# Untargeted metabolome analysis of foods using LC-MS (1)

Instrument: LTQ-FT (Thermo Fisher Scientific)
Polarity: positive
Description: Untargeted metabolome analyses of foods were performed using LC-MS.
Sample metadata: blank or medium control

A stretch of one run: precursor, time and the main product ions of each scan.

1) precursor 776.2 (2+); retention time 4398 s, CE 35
505.7 , 36
519.5 , 61
523.0 , 53
651.0 , 70
691.7 , 57
758.2 , 100
832.6 , 33
972.6 , 50
1045.7 , 56
1464.3 , 61

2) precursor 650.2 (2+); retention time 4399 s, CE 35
524.2 , 100

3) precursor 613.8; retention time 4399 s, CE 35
197.2 , 12
315.0 , 12
317.0 , 11
361.1 , 100
362.1 , 51
378.2 , 9
487.3 , 57
595.1 , 44
596.0 , 64
597.2 , 11

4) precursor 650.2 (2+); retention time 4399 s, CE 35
524.9 , 100
525.7 , 4

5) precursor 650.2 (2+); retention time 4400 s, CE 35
524.1 , 100

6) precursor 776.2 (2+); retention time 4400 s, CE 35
427.5 , 22
428.7 , 28
524.3 , 96
646.2 , 28
649.9 , 63
702.3 , 36
738.0 , 21
745.0 , 37
758.1 , 37
759.2 , 100

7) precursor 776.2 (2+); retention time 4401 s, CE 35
337.2 , 54
381.3 , 45
436.1 , 46
524.0 , 100
567.4 , 46
649.9 , 74
729.2 , 64
740.1 , 80
758.0 , 89
793.3 , 56

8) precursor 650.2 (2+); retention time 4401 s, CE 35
524.1 , 100
524.7 , 16

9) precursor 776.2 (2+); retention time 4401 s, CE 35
759.5 , 100

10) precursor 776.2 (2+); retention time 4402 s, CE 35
403.6 , 19
488.2 , 27
524.2 , 100
614.1 , 25
730.0 , 38
733.2 , 21
734.6 , 18
740.0 , 39
757.2 , 44
838.8 , 54

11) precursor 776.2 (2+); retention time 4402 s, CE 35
496.2 , 37
517.3 , 30
522.3 , 50
657.8 , 16
754.3 , 100
758.1 , 37
759.4 , 46
776.4 , 65
1038.3 , 31
1268.8 , 16

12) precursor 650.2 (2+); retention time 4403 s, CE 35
398.1 , 5
524.1 , 100

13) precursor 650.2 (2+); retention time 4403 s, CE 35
524.3 , 100

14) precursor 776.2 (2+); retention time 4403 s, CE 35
411.2 , 19
524.9 , 20
532.8 , 51
711.4 , 27
741.1 , 32
758.7 , 100
759.5 , 39
795.4 , 27
1379.3 , 26
1400.8 , 22

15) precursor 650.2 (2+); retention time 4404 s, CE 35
398.2 , 4
524.1 , 100

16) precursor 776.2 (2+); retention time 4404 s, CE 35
337.8 , 97
441.9 , 52
524.2 , 38
533.5 , 51
555.5 , 50
650.7 , 57
718.8 , 41
739.8 , 96
1067.7 , 86
1526.2 , 100

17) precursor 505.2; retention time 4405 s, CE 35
253.1 , 59
255.1 , 19
314.4 , 16
335.3 , 16
371.7 , 31
377.2 , 24
439.0 , 16
473.2 , 16
488.2 , 37
489.3 , 100

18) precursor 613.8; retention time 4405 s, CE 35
269.4 , 15
316.3 , 11
325.5 , 10
343.0 , 26
351.4 , 14
361.2 , 60
379.1 , 19
595.9 , 100
596.7 , 44
601.3 , 13

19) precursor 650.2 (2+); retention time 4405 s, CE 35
524.1 , 13
524.8 , 100

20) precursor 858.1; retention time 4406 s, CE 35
604.9 , 9
606.1 , 100

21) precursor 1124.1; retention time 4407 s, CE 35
762.7 , 100
1067.7 , 88
1106.1 , 32

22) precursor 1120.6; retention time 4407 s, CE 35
371.6 , 84
990.3 , 100

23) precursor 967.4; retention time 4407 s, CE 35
344.6 , 100
885.7 , 93
965.3 , 29

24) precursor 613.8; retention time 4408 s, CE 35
253.3 , 69
343.4 , 62
353.6 , 34
361.1 , 100
443.3 , 35
466.2 , 56
487.0 , 49
509.6 , 38
577.2 , 67
595.2 , 35

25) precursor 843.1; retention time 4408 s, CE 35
590.0 , 100
590.7 , 19
591.5 , 55
601.5 , 31
665.5 , 8
783.7 , 5
798.6 , 6

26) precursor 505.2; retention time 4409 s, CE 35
181.3 , 10
253.1 , 15
254.2 , 100
312.9 , 15

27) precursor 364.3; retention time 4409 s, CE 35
133.4 , 11
159.0 , 16
163.1 , 10
223.2 , 9
273.1 , 10
320.0 , 16
321.0 , 15
328.3 , 11
333.6 , 14
346.2 , 100

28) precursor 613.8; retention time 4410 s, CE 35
355.4 , 61
361.9 , 43
379.2 , 64
505.7 , 65
509.5 , 67
557.1 , 48
570.5 , 57
577.4 , 75
593.8 , 68
595.1 , 100

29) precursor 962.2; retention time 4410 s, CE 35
593.8 , 60
906.1 , 41
935.0 , 100
944.6 , 91

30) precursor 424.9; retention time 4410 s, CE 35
217.1 , 41
279.5 , 38
281.1 , 53
284.4 , 20
378.2 , 44
379.5 , 21
381.0 , 20
396.3 , 26
406.3 , 54
407.4 , 100
